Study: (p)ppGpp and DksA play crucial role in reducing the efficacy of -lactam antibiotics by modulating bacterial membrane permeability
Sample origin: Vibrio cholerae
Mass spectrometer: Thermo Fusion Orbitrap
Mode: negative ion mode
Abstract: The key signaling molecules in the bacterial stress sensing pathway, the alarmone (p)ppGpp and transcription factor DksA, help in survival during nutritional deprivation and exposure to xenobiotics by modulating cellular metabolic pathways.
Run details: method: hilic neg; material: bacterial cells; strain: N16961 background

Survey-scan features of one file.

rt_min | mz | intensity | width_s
21.48 | 690.525 | 5.0e3 | 16
21.51 | 394.679 | 1.4e4 | 83
21.51 | 474.604 | 8.6e3 | 66
21.51 | 306.853 | 5.3e3 | 110
21.54 | 154.947 | 5.7e3 | 53
21.54 | 143.915 | 5.4e3 | 82
21.54 | 470.667 | 5.0e3 | 60
21.57 | 456.633 | 8.4e3 | 105
21.57 | 340.773 | 5.4e3 | 154
21.57 | 153.868 | 5.3e3 | 12
21.57 | 145.087 | 5.3e3 | 50
21.60 | 472.607 | 1.5e4 | 78
21.60 | 390.661 | 1.4e4 | 43
21.60 | 630.522 | 5.7e3 | 55
21.60 | 97.041 | 5.7e3 | 14
21.63 | 157.123 | 4.1e4 | 110
21.63 | 530.565 | 1.0e4 | 67
21.63 | 178.842 | 5.3e3 | 32
21.66 | 127.001 | 4.6e4 | 60
21.66 | 280.888 | 8.9e3 | 67
21.66 | 532.563 | 5.1e3 | 28
21.69 | 388.664 | 2.1e4 | 71
21.69 | 544.542 | 1.0e4 | 78
21.69 | 618.475 | 6.5e3 | 83
21.69 | 444.625 | 5.9e3 | 69
21.69 | 458.630 | 5.7e3 | 71
21.72 | 470.609 | 1.8e4 | 87
21.72 | 194.906 | 7.1e3 | 50
21.72 | 157.052 | 5.4e3 | 32
21.72 | 416.848 | 5.4e3 | 35
21.72 | 311.296 | 5.0e3 | 30
21.72 | 542.545 | 5.0e3 | 66
21.75 | 127.001 | 5.1e4 | 9
21.75 | 554.610 | 6.9e3 | 99
21.75 | 450.617 | 6.2e3 | 71
21.75 | 754.361 | 5.9e3 | 71
21.75 | 352.213 | 5.1e3 | 34
21.78 | 88.004 | 5.5e3 | 57
21.81 | 552.613 | 7.8e3 | 92
21.84 | 316.728 | 1.9e4 | 119
21.84 | 256.843 | 8.7e3 | 74
21.84 | 550.620 | 6.4e3 | 21
21.84 | 646.496 | 6.0e3 | 12
21.84 | 136.997 | 5.3e3 | 85
21.84 | 264.914 | 5.2e3 | 28
21.84 | 120.057 | 4.8e3 | 44
21.87 | 415.683 | 4.8e3 | 18
21.90 | 296.919 | 6.7e3 | 85
21.90 | 207.139 | 5.6e3 | 101
21.93 | 538.526 | 1.1e4 | 43
21.93 | 354.820 | 8.2e3 | 69
21.93 | 664.455 | 5.6e3 | 53
21.93 | 178.842 | 4.9e3 | 27
21.96 | 128.959 | 4.4e4 | 43
21.99 | 199.805 | 4.3e4 | 69
21.99 | 768.337 | 5.9e3 | 35
21.99 | 154.037 | 5.2e3 | 37
21.99 | 674.439 | 5.2e3 | 87
22.02 | 201.802 | 1.1e4 | 55
22.02 | 285.271 | 5.7e3 | 50
22.02 | 736.392 | 5.5e3 | 57
22.02 | 208.876 | 4.9e3 | 23
22.02 | 828.294 | 4.8e3 | 32
22.04 | 200.174 | 5.0e3 | 50
22.07 | 178.843 | 4.8e3 | 25
22.07 | 330.776 | 4.8e3 | 71
22.10 | 74.962 | 5.6e3 | 55
22.10 | 826.298 | 5.4e3 | 11
22.10 | 113.024 | 5.2e3 | 30
22.13 | 332.773 | 5.8e3 | 48
22.13 | 586.529 | 5.1e3 | 57
22.16 | 532.563 | 5.9e3 | 16
22.19 | 128.959 | 5.3e4 | 11
22.22 | 193.816 | 7.4e3 | 46
22.22 | 370.851 | 5.6e3 | 62
22.22 | 151.040 | 5.2e3 | 37
22.25 | 162.839 | 3.6e4 | 41
22.25 | 102.064 | 5.5e3 | 34
22.25 | 366.770 | 5.1e3 | 18
22.31 | 120.057 | 5.0e3 | 20
22.34 | 169.877 | 7.5e3 | 28
22.34 | 433.649 | 5.5e3 | 12
22.37 | 970.138 | 6.2e3 | 41
22.37 | 420.965 | 5.1e3 | 14
22.40 | 125.929 | 5.2e3 | 23
22.43 | 108.021 | 7.0e3 | 60
22.43 | 748.342 | 6.2e3 | 41
22.43 | 647.441 | 6.1e3 | 25
22.43 | 432.766 | 5.1e3 | 18
22.46 | 668.420 | 4.8e3 | 41
22.49 | 578.587 | 5.4e3 | 23
22.49 | 207.139 | 4.9e3 | 7
22.52 | 544.513 | 6.0e3 | 44
22.61 | 474.604 | 6.2e3 | 18
22.61 | 326.111 | 4.7e3 | 27
22.69 | 144.045 | 4.8e3 | 12
22.72 | 594.487 | 5.0e3 | 66
22.75 | 450.617 | 5.5e3 | 12
